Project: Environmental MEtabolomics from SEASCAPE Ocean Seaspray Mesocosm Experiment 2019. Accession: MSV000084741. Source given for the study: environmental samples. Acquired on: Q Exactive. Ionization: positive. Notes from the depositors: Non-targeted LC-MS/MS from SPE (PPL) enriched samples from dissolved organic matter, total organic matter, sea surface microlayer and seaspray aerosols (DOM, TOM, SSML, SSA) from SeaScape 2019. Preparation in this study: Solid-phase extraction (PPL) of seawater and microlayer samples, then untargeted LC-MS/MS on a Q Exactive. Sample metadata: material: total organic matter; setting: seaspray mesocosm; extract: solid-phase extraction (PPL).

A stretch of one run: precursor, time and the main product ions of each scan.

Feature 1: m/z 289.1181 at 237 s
| m/z | rel. int. |
|---|---|
| 217.1044 | 4 |
| 245.1283 | 15 |
| 257.1288 | 4 |
| 271.1076 | 100 |
| 289.1220 | 93 |

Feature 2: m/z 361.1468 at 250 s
| m/z | rel. int. |
|---|---|
| 157.0833 | 4 |
| 199.0580 | 8 |
| 227.0527 | 6 |
| 227.0893 | 6 |
| 245.0632 | 40 |
| 299.1047 | 3 |
| 329.0147 | 5 |
| 343.0917 | 15 |
| 343.1288 | 4 |
| 361.1455 | 100 |

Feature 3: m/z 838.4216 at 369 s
| m/z | rel. int. |
|---|---|
| 304.1538 | 25 |
| 328.1544 | 26 |
| 332.1490 | 18 |
| 398.1963 | 34 |
| 410.1963 | 100 |
| 412.2116 | 31 |
| 416.2068 | 36 |
| 428.2065 | 80 |
| 430.2230 | 25 |
| 446.2189 | 24 |

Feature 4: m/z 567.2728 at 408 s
| m/z | rel. int. |
|---|---|
| 122.0716 | 10 |
| 506.2563 | 96 |
| 507.2761 | 15 |
| 524.2672 | 100 |
| 525.2696 | 20 |

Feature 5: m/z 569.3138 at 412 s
| m/z | rel. int. |
|---|---|
| 122.0711 | 100 |

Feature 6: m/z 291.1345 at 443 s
| m/z | rel. int. |
|---|---|
| 154.0498 | 9 |
| 228.1020 | 19 |
| 242.1049 | 7 |
| 243.1126 | 8 |
| 245.1289 | 13 |
| 246.1123 | 12 |
| 255.1133 | 6 |
| 273.1239 | 13 |
| 274.1073 | 9 |
| 291.1310 | 100 |

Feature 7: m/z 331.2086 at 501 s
| m/z | rel. int. |
|---|---|
| 288.1125 | 1 |
| 331.2091 | 100 |

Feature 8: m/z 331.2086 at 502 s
| m/z | rel. int. |
|---|---|
| 288.1131 | 1 |
| 331.2092 | 100 |

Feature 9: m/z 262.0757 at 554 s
| m/z | rel. int. |
|---|---|
| 234.0811 | 59 |
| 235.0841 | 6 |
| 262.0760 | 100 |

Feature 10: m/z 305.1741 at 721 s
| m/z | rel. int. |
|---|---|
| 105.0334 | 100 |
| 111.0804 | 55 |
| 125.0962 | 15 |
| 165.0914 | 26 |
| 193.0861 | 65 |
| 203.1074 | 16 |
| 227.1431 | 19 |
| 245.1532 | 26 |
| 287.1649 | 34 |
| 305.1772 | 68 |

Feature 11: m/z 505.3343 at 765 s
| m/z | rel. int. |
|---|---|
| 505.2036 | 3 |
| 505.2746 | 10 |
| 505.3343 | 100 |

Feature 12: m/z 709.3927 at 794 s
| m/z | rel. int. |
|---|---|
| 141.1023 | 100 |
| 142.1058 | 6 |
| 236.0685 | 14 |
| 289.2157 | 6 |
| 306.2428 | 12 |
| 559.4389 | 10 |
| 560.4432 | 3 |
| 615.4329 | 3 |

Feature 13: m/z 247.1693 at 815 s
| m/z | rel. int. |
|---|---|
| 131.0856 | 41 |
| 155.0855 | 62 |
| 157.1012 | 66 |
| 159.1169 | 67 |
| 169.1012 | 36 |
| 187.1119 | 39 |
| 199.1483 | 52 |
| 211.1482 | 96 |
| 229.1588 | 50 |
| 247.1661 | 100 |

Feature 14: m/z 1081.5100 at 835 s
| m/z | rel. int. |
|---|---|
| 127.0387 | 7 |
| 205.0977 | 9 |
| 549.3744 | 6 |
| 550.3588 | 8 |
| 567.2971 | 10 |
| 567.3851 | 77 |
| 568.2993 | 15 |
| 568.3892 | 100 |
| 569.3028 | 12 |
| 569.3912 | 89 |

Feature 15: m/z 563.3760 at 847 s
| m/z | rel. int. |
|---|---|
| 184.0733 | 100 |

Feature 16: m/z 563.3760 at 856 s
| m/z | rel. int. |
|---|---|
| 104.1069 | 48 |
| 184.0732 | 100 |

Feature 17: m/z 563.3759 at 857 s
| m/z | rel. int. |
|---|---|
| 104.1073 | 46 |
| 184.0728 | 100 |

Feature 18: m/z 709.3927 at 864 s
| m/z | rel. int. |
|---|---|
| 102.0549 | 4 |
| 141.1022 | 100 |
| 142.1060 | 6 |
| 236.0684 | 11 |
| 289.2154 | 5 |
| 306.2429 | 12 |
| 559.4421 | 16 |
| 560.4451 | 5 |
| 635.4227 | 4 |

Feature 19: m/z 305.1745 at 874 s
| m/z | rel. int. |
|---|---|
| 105.0333 | 86 |
| 139.0754 | 14 |
| 151.1117 | 82 |
| 161.0960 | 13 |
| 181.0861 | 100 |
| 195.1017 | 40 |
| 219.1377 | 21 |
| 245.1536 | 27 |
| 263.1646 | 21 |
| 305.1769 | 69 |

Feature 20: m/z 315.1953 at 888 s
| m/z | rel. int. |
|---|---|
| 135.0804 | 12 |
| 149.0959 | 15 |
| 157.1011 | 10 |
| 171.1162 | 11 |
| 199.1118 | 12 |
| 213.1273 | 11 |
| 255.1745 | 11 |
| 283.1696 | 15 |
| 297.1868 | 13 |
| 315.1978 | 100 |

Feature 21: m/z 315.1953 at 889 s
| m/z | rel. int. |
|---|---|
| 135.0804 | 16 |
| 149.0964 | 15 |
| 157.1009 | 10 |
| 199.1116 | 13 |
| 227.1428 | 10 |
| 241.1587 | 10 |
| 255.1750 | 10 |
| 283.1697 | 18 |
| 297.1872 | 16 |
| 315.1977 | 100 |

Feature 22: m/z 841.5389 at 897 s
| m/z | rel. int. |
|---|---|
| 86.0966 | 6 |
| 158.1181 | 4 |
| 185.1288 | 5 |
| 185.1653 | 4 |
| 186.1127 | 16 |
| 213.1600 | 6 |
| 231.1714 | 4 |
| 257.1497 | 68 |
| 328.1866 | 100 |
| 399.2233 | 24 |

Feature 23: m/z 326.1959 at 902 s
| m/z | rel. int. |
|---|---|
| 291.1607 | 100 |

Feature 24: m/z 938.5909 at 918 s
| m/z | rel. int. |
|---|---|
| 86.0960 | 5 |
| 157.1325 | 3 |
| 185.1644 | 11 |
| 186.1122 | 8 |
| 213.1595 | 21 |
| 214.1178 | 4 |
| 215.1376 | 4 |
| 257.1493 | 60 |
| 328.1866 | 100 |
| 399.2231 | 38 |

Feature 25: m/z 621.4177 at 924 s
| m/z | rel. int. |
|---|---|
| 206.4724 | 100 |

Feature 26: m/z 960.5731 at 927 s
| m/z | rel. int. |
|---|---|
| 350.2050 | 22 |
| 393.2099 | 35 |
| 449.2731 | 100 |
| 450.2744 | 32 |
| 506.2955 | 70 |
| 562.3758 | 62 |
| 563.3800 | 28 |
| 572.3615 | 19 |
| 605.3849 | 43 |
| 633.4171 | 37 |

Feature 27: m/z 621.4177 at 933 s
| m/z | rel. int. |
|---|---|
| 184.0731 | 100 |

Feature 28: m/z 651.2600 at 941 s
| m/z | rel. int. |
|---|---|
| 336.1203 | 70 |
| 337.1235 | 100 |
| 338.1262 | 75 |

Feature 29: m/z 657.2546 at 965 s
| m/z | rel. int. |
|---|---|
| 495.2390 | 11 |
| 511.2342 | 61 |
| 512.2385 | 20 |
| 525.2278 | 100 |
| 526.2302 | 22 |
| 535.2339 | 11 |
| 539.2291 | 83 |
| 540.2329 | 24 |
| 570.2477 | 35 |
| 597.2557 | 20 |

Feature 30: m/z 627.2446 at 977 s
| m/z | rel. int. |
|---|---|
| 495.2467 | 11 |
| 523.2322 | 7 |
| 526.2197 | 16 |
| 549.2123 | 16 |
| 550.1509 | 7 |
| 550.2208 | 100 |
| 551.2246 | 29 |
| 554.2159 | 82 |
| 555.2188 | 19 |
| 567.2235 | 25 |

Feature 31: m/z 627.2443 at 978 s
| m/z | rel. int. |
|---|---|
| 495.2467 | 12 |
| 526.2382 | 15 |
| 549.2330 | 14 |
| 550.1548 | 12 |
| 550.2393 | 100 |
| 551.2434 | 31 |
| 554.2348 | 76 |
| 555.2387 | 22 |
| 567.2448 | 21 |
| 568.2488 | 9 |

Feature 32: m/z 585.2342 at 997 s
| m/z | rel. int. |
|---|---|
| 479.2429 | 19 |
| 494.2086 | 6 |
| 497.2540 | 10 |
| 505.1628 | 7 |
| 505.2230 | 100 |
| 507.2028 | 40 |
| 523.2338 | 42 |
| 541.2447 | 24 |
| 549.2284 | 11 |
| 567.2412 | 54 |

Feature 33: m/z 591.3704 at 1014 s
| m/z | rel. int. |
|---|---|
| 591.2543 | 5 |
| 591.3000 | 15 |
| 591.3949 | 100 |

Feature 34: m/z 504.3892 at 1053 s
| m/z | rel. int. |
|---|---|
| 85.1024 | 2 |
| 95.0868 | 2 |
| 104.1083 | 10 |
| 192.1231 | 18 |
| 193.1267 | 2 |
| 248.1492 | 4 |
| 313.2740 | 14 |
| 314.2766 | 3 |
| 341.2691 | 5 |
| 504.3897 | 100 |

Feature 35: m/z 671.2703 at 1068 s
| m/z | rel. int. |
|---|---|
| 481.2607 | 22 |
| 482.2677 | 18 |
| 509.2562 | 12 |
| 525.2739 | 71 |
| 535.2518 | 20 |
| 539.2668 | 11 |
| 553.2631 | 100 |
| 567.2783 | 19 |
| 584.2834 | 36 |
| 611.2744 | 17 |

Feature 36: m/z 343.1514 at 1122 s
| m/z | rel. int. |
|---|---|
| 119.0861 | 2 |
| 121.1020 | 2 |
| 143.0864 | 2 |
| 147.1175 | 3 |
| 161.0963 | 2 |
| 183.1179 | 2 |
| 269.1557 | 2 |
| 283.1326 | 3 |
| 325.1256 | 2 |
| 343.1554 | 100 |

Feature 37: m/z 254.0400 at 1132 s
| m/z | rel. int. |
|---|---|
| 131.0728 | 5 |
| 158.0963 | 22 |
| 173.1198 | 100 |

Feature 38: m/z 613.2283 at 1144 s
| m/z | rel. int. |
|---|---|
| 423.2237 | 11 |
| 467.2079 | 46 |
| 468.2152 | 97 |
| 469.1941 | 12 |
| 469.2323 | 11 |
| 493.1837 | 19 |
| 494.1944 | 100 |
| 495.2024 | 62 |
| 526.2194 | 22 |
| 552.2169 | 12 |

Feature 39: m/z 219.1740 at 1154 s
| m/z | rel. int. |
|---|---|
| 203.1432 | 12 |
| 219.1744 | 100 |

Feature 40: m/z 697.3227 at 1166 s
| m/z | rel. int. |
|---|---|
| 184.0733 | 44 |
| 433.4882 | 12 |
| 537.2613 | 16 |
| 551.2853 | 32 |
| 555.5992 | 11 |
| 566.3083 | 18 |
| 623.3116 | 24 |
| 624.3216 | 100 |
| 625.3245 | 35 |
| 638.3382 | 43 |

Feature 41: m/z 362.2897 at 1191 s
| m/z | rel. int. |
|---|---|
| 117.0546 | 100 |

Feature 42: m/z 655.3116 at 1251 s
| m/z | rel. int. |
|---|---|
| 531.2386 | 12 |
| 532.2453 | 9 |
| 549.1794 | 8 |
| 549.2488 | 100 |
| 550.2522 | 32 |
| 553.2806 | 60 |
| 554.2831 | 19 |
| 581.2931 | 75 |
| 582.2784 | 24 |
| 623.3080 | 7 |

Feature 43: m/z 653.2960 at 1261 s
| m/z | rel. int. |
|---|---|
| 521.1483 | 47 |
| 536.1636 | 26 |
| 543.2382 | 66 |
| 547.1564 | 47 |
| 548.1436 | 32 |
| 551.1462 | 33 |
| 565.2975 | 27 |
| 575.2825 | 62 |
| 593.1752 | 100 |
| 603.2812 | 34 |

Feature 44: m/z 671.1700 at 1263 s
| m/z | rel. int. |
|---|---|
| 184.0732 | 45 |
| 483.1555 | 7 |
| 510.1324 | 16 |
| 538.1412 | 51 |
| 565.1753 | 8 |
| 566.1572 | 100 |
| 580.1575 | 8 |
| 584.1867 | 39 |
| 593.2764 | 11 |
| 612.1861 | 8 |

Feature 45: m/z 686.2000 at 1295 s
| m/z | rel. int. |
|---|---|
| 91.0572 | 100 |
| 149.0448 | 25 |
| 167.0556 | 55 |
| 225.0431 | 47 |
| 239.0952 | 46 |
| 241.0920 | 18 |
| 299.0617 | 26 |
| 359.0284 | 79 |
| 360.0295 | 45 |
| 361.0264 | 100 |

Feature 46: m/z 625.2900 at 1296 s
| m/z | rel. int. |
|---|---|
| 501.2171 | 9 |
| 505.2523 | 14 |
| 537.2768 | 27 |
| 545.2708 | 9 |
| 546.2583 | 14 |
| 547.2771 | 100 |
| 565.2755 | 9 |
| 566.2979 | 13 |
| 575.2746 | 35 |
| 607.3037 | 15 |

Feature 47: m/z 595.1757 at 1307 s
| m/z | rel. int. |
|---|---|
| 466.1287 | 9 |
| 467.1278 | 12 |
| 481.1535 | 9 |
| 494.1562 | 40 |
| 495.1555 | 100 |
| 496.1658 | 16 |
| 523.1628 | 9 |
| 550.1784 | 28 |
| 567.1630 | 15 |
| 568.2061 | 35 |

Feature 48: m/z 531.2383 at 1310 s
| m/z | rel. int. |
|---|---|
| 443.2233 | 2 |
| 444.2294 | 3 |
| 458.2467 | 17 |
| 459.2519 | 10 |
| 460.2591 | 2 |
| 485.2341 | 2 |
| 487.2496 | 2 |
| 503.2459 | 3 |
| 504.2505 | 1 |
| 531.2388 | 100 |

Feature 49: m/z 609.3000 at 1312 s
| m/z | rel. int. |
|---|---|
| 461.2296 | 7 |
| 462.2344 | 12 |
| 463.2413 | 10 |
| 547.2905 | 5 |
| 548.2919 | 22 |
| 549.1713 | 6 |
| 549.2118 | 13 |
| 549.2960 | 100 |
| 550.3012 | 3 |
| 577.2922 | 4 |

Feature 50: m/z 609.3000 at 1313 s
| m/z | rel. int. |
|---|---|
| 461.2271 | 8 |
| 462.2332 | 12 |
| 463.2396 | 10 |
| 547.2870 | 6 |
| 548.2735 | 25 |
| 549.1708 | 5 |
| 549.2084 | 9 |
| 549.2761 | 100 |
| 550.2791 | 5 |
| 577.2893 | 4 |

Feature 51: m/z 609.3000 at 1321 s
| m/z | rel. int. |
|---|---|
| 461.2379 | 5 |
| 462.2336 | 9 |
| 463.2390 | 10 |
| 495.1556 | 9 |
| 547.2693 | 5 |
| 548.2737 | 16 |
| 549.1716 | 6 |
| 549.2077 | 8 |
| 549.2761 | 100 |
| 577.2707 | 4 |

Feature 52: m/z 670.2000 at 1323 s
| m/z | rel. int. |
|---|---|
| 495.1656 | 4 |
| 496.1514 | 56 |
| 497.1637 | 5 |
| 522.1443 | 22 |
| 523.0698 | 7 |
| 523.1336 | 100 |
| 524.1435 | 6 |
| 555.1609 | 5 |
| 595.1605 | 5 |
| 610.2039 | 27 |

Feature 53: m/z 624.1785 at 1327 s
| m/z | rel. int. |
|---|---|
| 337.2381 | 7 |
| 453.1128 | 20 |
| 481.1567 | 10 |
| 482.1519 | 31 |
| 509.1382 | 13 |
| 546.2760 | 7 |
| 564.0891 | 11 |
| 564.1752 | 100 |
| 596.1101 | 7 |
| 596.2040 | 63 |

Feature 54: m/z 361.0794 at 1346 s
| m/z | rel. int. |
|---|---|
| 68.9780 | 1 |
| 116.0528 | 5 |
| 147.1813 | 1 |
| 207.1171 | 1 |
| 221.1325 | 1 |
| 249.1247 | 1 |
| 301.1206 | 2 |
| 343.0738 | 2 |
| 346.0560 | 5 |
| 361.0783 | 100 |

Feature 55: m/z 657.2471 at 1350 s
| m/z | rel. int. |
|---|---|
| 236.1490 | 86 |
| 428.3376 | 26 |
| 446.3477 | 58 |
| 447.3506 | 22 |
| 493.1786 | 14 |
| 519.1935 | 15 |
| 579.1440 | 10 |
| 579.2331 | 100 |
| 607.2313 | 44 |
| 639.2605 | 17 |

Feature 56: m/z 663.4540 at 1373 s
| m/z | rel. int. |
|---|---|
| 327.0777 | 4 |
| 383.1406 | 27 |
| 439.2030 | 78 |
| 495.2657 | 100 |
| 551.3276 | 6 |

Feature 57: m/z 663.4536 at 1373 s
| m/z | rel. int. |
|---|---|
| 327.0779 | 5 |
| 383.1403 | 29 |
| 422.2713 | 4 |
| 439.2030 | 77 |
| 495.2656 | 100 |
| 496.2651 | 3 |
| 551.3277 | 6 |

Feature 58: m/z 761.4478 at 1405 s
| m/z | rel. int. |
|---|---|
| 124.9996 | 11 |
| 184.0732 | 47 |
| 230.9934 | 12 |
| 236.1493 | 68 |
| 249.0045 | 13 |
| 285.2420 | 55 |
| 307.2270 | 13 |
| 325.2343 | 100 |
| 500.4004 | 10 |
| 535.4478 | 68 |

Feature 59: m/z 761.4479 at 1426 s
| m/z | rel. int. |
|---|---|
| 149.0215 | 9 |
| 184.0730 | 47 |
| 230.9945 | 16 |
| 236.1503 | 16 |
| 249.0052 | 18 |
| 255.2328 | 10 |
| 285.2425 | 38 |
| 307.2267 | 11 |
| 325.2347 | 100 |
| 535.4506 | 69 |

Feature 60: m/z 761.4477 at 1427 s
| m/z | rel. int. |
|---|---|
| 86.0964 | 8 |
| 184.0726 | 34 |
| 230.9936 | 18 |
| 236.1497 | 20 |
| 249.0048 | 13 |
| 255.2308 | 10 |
| 285.2434 | 36 |
| 307.2266 | 13 |
| 325.2343 | 100 |
| 535.4487 | 70 |
